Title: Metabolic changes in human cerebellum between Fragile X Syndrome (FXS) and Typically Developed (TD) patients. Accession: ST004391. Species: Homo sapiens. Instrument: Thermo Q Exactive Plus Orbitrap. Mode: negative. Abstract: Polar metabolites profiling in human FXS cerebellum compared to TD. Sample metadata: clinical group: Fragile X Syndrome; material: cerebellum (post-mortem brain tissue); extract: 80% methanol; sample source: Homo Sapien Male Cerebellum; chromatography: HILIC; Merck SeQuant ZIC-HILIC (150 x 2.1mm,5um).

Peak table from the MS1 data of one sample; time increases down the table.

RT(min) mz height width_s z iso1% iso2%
1.38 134.894 1.7e5 18 - - -
1.38 143.034 3.6e4 41 - - -
1.41 159.918 2.3e4 28 - - -
1.43 171.066 1.8e5 6 - - -
1.43 131.035 1.7e5 6 - - -
1.43 157.051 1.7e5 6 - - -
1.43 130.040 1.4e5 6 - - -
1.43 159.066 1.3e5 6 - - -
1.43 118.040 1.3e5 6 - - -
1.43 121.051 9.4e4 6 - - -
1.43 147.067 8.8e4 4 - - -
1.43 173.082 7.6e4 6 - - -
1.43 225.089 5.1e4 4 - - -
1.43 214.072 4.3e4 4 - - -
1.43 228.089 4.1e4 4 - - -
1.43 110.024 3.3e4 44 - - -
1.43 237.090 3.1e4 3 - - -
1.43 243.100 2.7e4 4 - - -
1.43 239.105 2.6e4 4 - - -
1.43 229.084 2.3e4 6 - - -
1.43 255.100 2.3e4 4 - - -
1.43 230.104 2.2e4 9 - - -
1.43 252.100 2.0e4 4 - - -
1.43 223.073 2.0e4 4 - - -
1.45 156.920 2.9e4 45 - - -
1.50 97.028 3.1e4 18 - - -
1.53 113.060 2.3e4 44 - - -
1.53 133.065 2.0e4 12 - - -
1.53 112.039 1.9e4 12 - - -
1.55 138.019 2.2e4 15 - - -
1.58 84.008 1.9e5 95 - - -
1.58 121.028 1.9e5 6 - - -
1.58 131.035 9.8e4 12 - - -
1.58 118.040 7.7e4 13 - - -
1.58 175.062 5.3e4 12 - - -
1.58 110.035 4.9e4 12 - - -
1.58 164.046 3.5e4 10 - - -
1.58 135.055 3.2e4 10 - - -
1.58 183.067 3.1e4 9 - - -
1.58 151.050 2.8e4 16 - - -
1.58 161.082 2.6e4 12 - - -
1.58 119.024 2.5e4 9 - - -
1.58 212.094 2.3e4 7 - - -
1.58 158.892 2.3e4 61 - - -
1.58 133.059 2.1e4 9 - - -
1.60 107.024 6.4e4 10 - - -
1.60 165.077 3.2e4 10 - - -
1.60 106.917 2.8e4 38 - - -
1.60 172.105 2.2e4 45 - - -
1.63 91.029 1.7e5 12 - - -
1.63 134.035 1.3e5 10 - - -
1.63 82.028 1.3e5 13 - - -
1.63 136.051 1.3e5 10 - - -
1.63 120.056 1.1e5 13 - - -
1.63 163.062 1.1e5 13 - - -
1.63 150.066 1.1e5 13 - - -
1.63 133.051 9.4e4 10 - - -
1.63 186.078 9.2e4 10 - - -
1.63 121.051 9.0e4 12 - - -
1.63 122.035 8.9e4 10 - - -
1.63 124.050 8.5e4 10 - - -
1.63 138.066 6.7e4 13 - - -
1.63 147.067 6.7e4 12 - - -
1.63 114.018 6.4e4 12 - - -
1.63 198.078 5.8e4 12 - - -
1.63 125.034 5.7e4 12 - - -
1.63 111.055 5.6e4 12 - - -
1.63 134.071 5.2e4 12 - - -
1.63 108.019 5.1e4 10 - - -
1.63 172.062 5.0e4 9 - - -
1.63 146.071 4.4e4 13 - - -
1.63 173.046 4.3e4 10 - - -
1.63 160.051 3.9e4 7 - - -
1.63 166.061 3.7e4 12 - - -
1.63 210.078 3.3e4 12 - - -
1.63 225.089 3.2e4 8 - - -
1.63 200.093 3.0e4 9 - - -
1.63 115.050 3.0e4 13 - - -
1.63 164.082 2.8e4 7 - - -
1.63 135.067 2.6e4 7 - - -
1.63 162.077 2.5e4 7 - - -
1.63 213.143 2.5e4 6 - - -
1.63 133.040 2.3e4 6 - - -
1.63 230.104 2.3e4 13 - - -
1.63 176.082 2.0e4 7 - - -
1.63 94.029 1.9e4 40 - - -
1.65 105.045 8.6e4 12 - - -
1.65 189.077 5.5e4 15 - - -
1.65 131.070 2.3e4 31 - - -
1.67 133.991 2.0e5 12 - - -
1.67 90.008 1.8e5 155 - - -
1.67 92.024 1.1e5 15 - - -
1.67 111.019 4.9e4 12 - - -
1.67 97.039 4.5e4 13 - - -
1.67 152.046 3.7e4 10 - - -
1.67 100.039 3.1e4 19 - - -
1.67 132.019 1.9e4 7 - - -
1.70 195.905 2.2e4 29 - - -
1.75 153.991 2.0e4 35 - - -
1.77 162.913 4.7e4 85 - - -
1.77 151.039 2.4e4 29 - - -
1.80 121.028 1.8e5 48 - - -
1.80 213.143 2.2e4 10 - - -
1.82 902.642 6.5e4 10 1 57 -
1.82 72.008 2.1e4 13 - - -
1.82 166.061 2.1e4 6 - - -
1.82 99.044 1.9e4 25 - - -
1.83 439.125 2.1e4 15 - - -
1.85 216.853 1.9e5 19 - - -
1.85 806.547 1.4e5 9 1 44 15
1.85 918.635 7.4e4 12 1 40 -
1.85 878.604 5.5e4 13 1 65 -
1.85 932.652 5.1e4 10 1 52 -
1.85 217.853 4.4e4 18 - - -
1.85 822.542 3.8e4 9 - - -
1.85 917.660 2.9e4 7 - - -
1.85 916.657 2.8e4 7 - - -
1.85 107.049 2.7e4 23 - - -
1.85 82.953 2.4e4 54 - - -
1.85 147.067 2.3e4 6 - - -
1.85 169.086 2.1e4 19 - - -
1.85 172.141 2.0e4 16 - - -
1.85 183.102 1.9e4 16 - - -
1.85 416.761 9.1e4 11 - - -
1.87 906.635 1.8e5 13 1 51 -
1.87 485.283 1.0e5 7 1 34 -
1.87 892.620 9.5e4 12 1 59 23
1.87 883.535 6.5e4 10 1 58 -
1.87 812.546 5.3e4 12 - - -
1.87 747.519 4.2e4 7 - - -
1.87 110.035 2.4e4 6 - - -
1.89 392.761 1.2e5 9 2 59 -
1.89 857.520 1.2e5 10 1 59 -
1.89 810.528 1.0e5 10 1 36 -
1.89 863.567 7.5e4 10 1 60 -
1.89 814.561 5.9e4 12 1 41 -
1.89 417.263 5.9e4 11 2 33 -
1.89 909.551 4.4e4 10 - - -
1.89 233.917 4.1e4 16 - - -
1.89 861.551 3.9e4 9 - - -
1.89 920.649 3.5e4 13 - - -
1.89 405.769 3.4e4 4 - - -
1.89 309.174 3.3e4 7 - - -
1.89 425.110 2.9e4 12 - - -
1.89 891.642 2.6e4 9 - - -
1.89 808.513 2.6e4 9 - - -
1.89 862.475 2.5e4 10 - - -
1.89 833.520 2.4e4 9 - - -
1.89 881.521 2.4e4 6 - - -
1.89 95.979 2.1e4 9 - - -
1.89 337.133 2.1e4 6 - - -
1.89 421.227 2.1e4 12 - - -
1.89 168.102 2.0e4 9 - - -
1.89 407.784 2.0e4 13 - - -
1.90 309.153 3.3e4 17 - - -
1.90 411.094 3.3e4 12 - - -
1.92 760.515 1.2e5 12 1 42 -
1.92 809.520 8.5e4 10 - - -
1.92 379.753 3.9e4 9 2 64 -
1.92 509.289 3.7e4 9 1 48 -
1.92 241.056 2.8e4 16 - - -
1.92 406.776 2.2e4 15 2 58 -
1.92 130.050 1.9e4 6 - - -
1.92 313.079 1.8e5 11 1 18 12
1.92 394.270 1.2e5 11 - - -
1.92 301.217 3.2e4 7 - - -
1.92 297.047 2.4e4 15 - - -
1.92 279.164 2.3e4 12 - - -
1.92 447.064 2.0e4 7 - - -
1.92 555.273 1.9e4 10 1 34 -
1.94 91.021 1.9e5 54 - - -
1.94 75.007 1.5e5 23 - - -
1.94 816.577 6.7e4 13 1 48 -
1.94 282.252 5.9e4 12 - - -
1.94 279.233 5.5e4 10 1 27 -
1.94 240.059 3.7e4 15 - - -
1.94 166.040 3.1e4 15 - - -
1.94 227.312 3.1e4 9 - - -
1.94 299.159 2.8e4 15 - - -
1.94 295.137 2.6e4 10 - - -
1.94 859.531 2.5e4 7 - - -
1.94 255.247 2.3e4 10 - - -
1.94 921.654 2.1e4 9 - - -
1.94 863.479 2.0e4 9 - - -
1.95 303.233 3.7e4 9 - - -
1.95 225.186 3.4e4 9 - - -
1.95 609.214 2.1e4 7 - - -
1.95 483.273 2.0e4 9 - - -
1.97 148.051 1.9e5 6 - - -
1.97 134.035 1.7e5 4 - - -
1.97 82.028 1.7e5 6 - - -
1.97 92.024 1.7e5 6 - - -
1.97 163.062 1.6e5 6 - - -
1.97 136.051 1.4e5 6 - - -
1.97 131.035 1.4e5 6 - - -
1.97 157.051 1.4e5 6 - - -
1.97 82.040 1.3e5 6 - - -
1.97 112.984 1.3e5 29 - - -
1.97 124.050 1.2e5 4 - - -
1.97 99.019 1.2e5 6 - - -
1.97 159.067 1.2e5 6 - - -
1.97 186.078 1.1e5 6 - - -
1.97 130.040 1.1e5 6 - - -
1.97 105.045 1.1e5 4 - - -
1.97 138.066 1.1e5 4 - - -
1.97 111.055 1.1e5 6 - - -
1.97 114.018 9.6e4 4 - - -
1.97 175.062 9.4e4 4 - - -
1.97 133.051 9.3e4 4 - - -
1.97 125.034 8.4e4 6 - - -
1.97 198.078 7.8e4 4 - - -
1.97 108.019 7.6e4 4 - - -
1.97 177.077 7.6e4 4 - - -
1.97 173.082 6.8e4 6 - - -
1.97 240.979 6.6e4 6 - - -
1.97 269.131 5.8e4 7 1 12 -
1.97 297.244 5.1e4 16 - - -
1.97 225.089 4.5e4 5 - - -
1.97 96.055 4.3e4 4 - - -
1.97 100.039 3.6e4 9 - - -
1.97 908.641 3.4e4 16 - - -
1.97 255.100 3.4e4 4 - - -
1.97 228.089 2.7e4 6 - - -
1.97 726.546 2.5e4 10 - - -
1.97 299.259 2.4e4 16 - - -
1.97 116.034 2.4e4 7 - - -
1.97 254.221 2.2e4 7 - - -
1.97 155.070 2.2e4 18 - - -
1.97 295.228 2.0e4 12 - - -
1.97 248.080 1.1e5 9 2 34 -
1.97 273.081 4.9e4 6 - - -
1.97 561.380 2.2e4 10 1 49 -
1.99 213.186 1.6e5 13 1 14 -
1.99 437.241 7.9e4 9 1 33 -
1.99 241.072 3.8e4 8 - - -
1.99 271.228 3.4e4 12 - - -
1.99 252.074 3.3e4 6 - - -
1.99 159.102 3.2e4 28 - - -
1.99 373.045 2.8e4 9 - - -
1.99 492.181 2.3e4 9 1 49 -
1.99 700.529 2.2e4 10 - - -
1.99 273.207 2.0e4 4 - - -
2.02 236.096 2.0e5 7 1 11 -
2.02 293.176 1.5e5 15 1 19 -
2.02 820.573 8.9e4 12 1 44 -
2.02 223.028 7.9e4 15 - - -
2.02 241.181 5.5e4 8 - - -
2.02 200.173 3.0e4 25 - - -
2.02 227.165 2.3e4 14 - - -
2.04 794.557 3.3e4 19 - - -
2.04 244.137 3.0e4 5 - - -
2.04 132.899 2.8e4 15 - - -
2.04 139.006 2.0e4 6 - - -
2.04 269.140 1.2e5 7 1 18 -
2.07 299.027 3.8e4 9 - - -
2.07 113.060 2.9e4 25 - - -
2.07 211.133 2.8e4 13 - - -
2.07 82.953 2.5e4 6 - - -
2.07 256.101 2.3e4 7 - - -
2.07 137.923 2.3e4 6 - - -
2.07 568.268 1.8e5 9 1 35 7
2.07 524.300 6.6e4 9 - - -
2.07 249.149 3.4e4 9 1 27 -
2.09 619.289 1.7e5 9 1 32 8
2.09 690.905 3.5e4 13 1 49 -
2.09 243.196 3.3e4 8 - - -
2.09 643.289 2.8e4 9 1 36 -
2.09 544.268 1.9e4 10 - - -
2.09 187.133 1.9e4 16 - - -
2.11 123.055 2.0e5 6 - - -
2.11 253.145 1.9e5 7 1 13 -
2.11 133.051 1.8e5 6 - - -
2.11 124.050 1.8e5 6 - - -
2.11 121.051 1.6e5 6 - - -
2.11 122.035 1.6e5 6 - - -
2.11 162.066 1.5e5 6 - - -
2.11 147.067 1.5e5 6 - - -
2.11 146.071 1.2e5 6 - - -
2.11 173.082 1.1e5 6 - - -
2.11 522.284 1.0e5 10 1 30 10
2.11 110.035 1.0e5 6 - - -
2.11 236.078 9.3e4 6 - - -
2.11 108.019 9.2e4 4 - - -
2.11 121.040 8.8e4 7 - - -
2.11 161.045 8.4e4 6 - - -
2.11 210.078 8.1e4 6 - - -
2.11 111.055 8.0e4 4 - - -
2.11 125.034 7.8e4 6 - - -
2.11 225.089 7.0e4 4 - - -
2.11 201.077 7.0e4 6 - - -
2.11 152.046 5.9e4 6 - - -
2.11 123.019 5.6e4 7 - - -
2.11 243.899 5.5e4 12 - - -
2.11 97.039 5.3e4 4 - - -
2.11 228.089 4.9e4 4 - - -
2.11 237.090 4.6e4 3 - - -
2.11 139.050 4.4e4 4 - - -
2.11 209.154 4.4e4 9 - - -
2.11 230.104 3.9e4 3 - - -
2.11 464.315 3.8e4 9 - - -
2.11 188.111 3.4e4 6 - - -
2.11 224.094 3.1e4 3 - - -
2.11 172.141 2.7e4 19 - - -
2.11 169.086 2.7e4 34 - - -
2.11 113.034 2.7e4 9 - - -
2.11 112.039 2.6e4 9 - - -
2.11 255.100 2.6e4 4 - - -
2.11 240.089 2.4e4 3 - - -
2.11 137.891 2.3e4 12 - - -
2.11 226.109 2.1e4 7 - - -
2.11 100.003 2.0e4 6 - - -
2.14 480.310 6.4e4 9 1 32 -
2.14 516.156 4.4e4 6 1 26 -
2.14 791.593 3.7e4 16 - - -
2.14 597.305 3.7e4 10 1 31 -
2.14 213.149 3.2e4 25 - - -
2.14 207.139 3.1e4 38 - - -
2.14 691.407 3.0e4 10 1 25 -
2.14 436.283 2.5e4 9 - - -
2.14 245.895 2.2e4 13 - - -
2.14 858.463 2.1e4 10 - - -
2.16 571.289 1.3e5 9 1 24 8
2.16 452.279 3.2e4 10 1 24 -
2.16 201.906 3.0e4 19 - - -
2.16 478.294 2.6e4 10 1 46 -
2.16 161.893 2.3e4 23 - - -
2.16 177.091 2.3e4 6 - - -
2.16 131.070 2.2e4 15 - - -
2.16 244.897 2.0e4 10 - - -
2.16 138.909 2.0e4 23 - - -
2.16 82.953 2.0e4 16 - - -
2.17 584.358 2.8e4 9 1 23 -
2.19 149.096 1.7e5 9 - - -
2.19 166.040 4.3e4 6 - - -
2.19 202.090 3.7e4 6 - - -
2.19 857.961 3.3e4 12 - - -
2.19 582.342 2.2e4 10 - - -
2.19 792.597 2.2e4 18 - - -
2.19 221.081 1.9e4 6 - - -
2.19 369.228 2.2e4 12 - - -
2.21 556.326 1.0e5 10 1 27 -
2.21 152.923 2.7e4 16 - - -
2.21 269.024 2.0e4 22 - - -
2.24 134.035 2.0e5 6 - - -
2.24 171.067 1.9e5 6 - - -
2.24 82.028 1.9e5 6 - - -
2.24 131.035 1.9e5 6 - - -
2.24 157.051 1.8e5 6 - - -
2.24 148.051 1.7e5 6 - - -
2.24 120.056 1.7e5 6 - - -
2.24 92.024 1.6e5 6 - - -
2.24 150.066 1.5e5 4 - - -
2.24 136.051 1.5e5 6 - - -
2.24 105.045 1.4e5 6 - - -
2.24 163.062 1.4e5 6 - - -
2.24 122.035 1.4e5 6 - - -
2.24 186.078 1.3e5 4 - - -
2.24 82.040 1.2e5 7 - - -
2.24 130.040 1.2e5 6 - - -
2.24 159.067 1.2e5 6 - - -
2.24 133.051 1.2e5 6 - - -
2.24 124.050 1.2e5 6 - - -
2.24 121.051 1.1e5 6 - - -
2.24 162.066 1.0e5 6 - - -
2.24 118.040 1.0e5 6 - - -
2.24 138.066 1.0e5 6 - - -
2.24 111.055 9.9e4 6 - - -
2.24 198.078 9.1e4 6 - - -
2.24 175.062 9.0e4 6 - - -
2.24 114.018 8.9e4 6 - - -
2.24 107.024 8.8e4 6 - - -
2.24 177.077 8.5e4 6 - - -
2.24 189.077 8.3e4 6 - - -
2.24 173.082 8.3e4 6 - - -
2.24 125.034 7.5e4 6 - - -
2.24 95.024 7.1e4 6 - - -
2.24 172.062 7.0e4 6 - - -
2.24 173.046 6.3e4 6 - - -
2.24 97.039 5.9e4 7 - - -
2.24 210.078 5.7e4 4 - - -
2.24 149.046 5.5e4 6 - - -
2.24 202.073 5.4e4 4 - - -
2.24 184.062 4.9e4 4 - - -
2.24 165.077 4.7e4 6 - - -
2.24 152.046 4.5e4 6 - - -
2.24 225.089 4.2e4 5 - - -
2.24 96.055 4.0e4 6 - - -
2.24 212.094 3.9e4 4 - - -
2.24 151.050 3.9e4 6 - - -
2.24 200.093 3.8e4 6 - - -
2.24 150.030 3.3e4 4 - - -
2.24 243.100 2.8e4 3 - - -
2.24 230.104 2.8e4 3 - - -
2.24 241.084 2.7e4 3 - - -
2.24 127.050 2.6e4 6 - - -
2.24 203.093 2.1e4 6 - - -
2.24 226.073 2.1e4 6 - - -
2.24 133.065 2.0e4 7 - - -
2.24 159.918 1.9e4 22 - - -
2.24 329.234 4.7e4 9 1 19 -
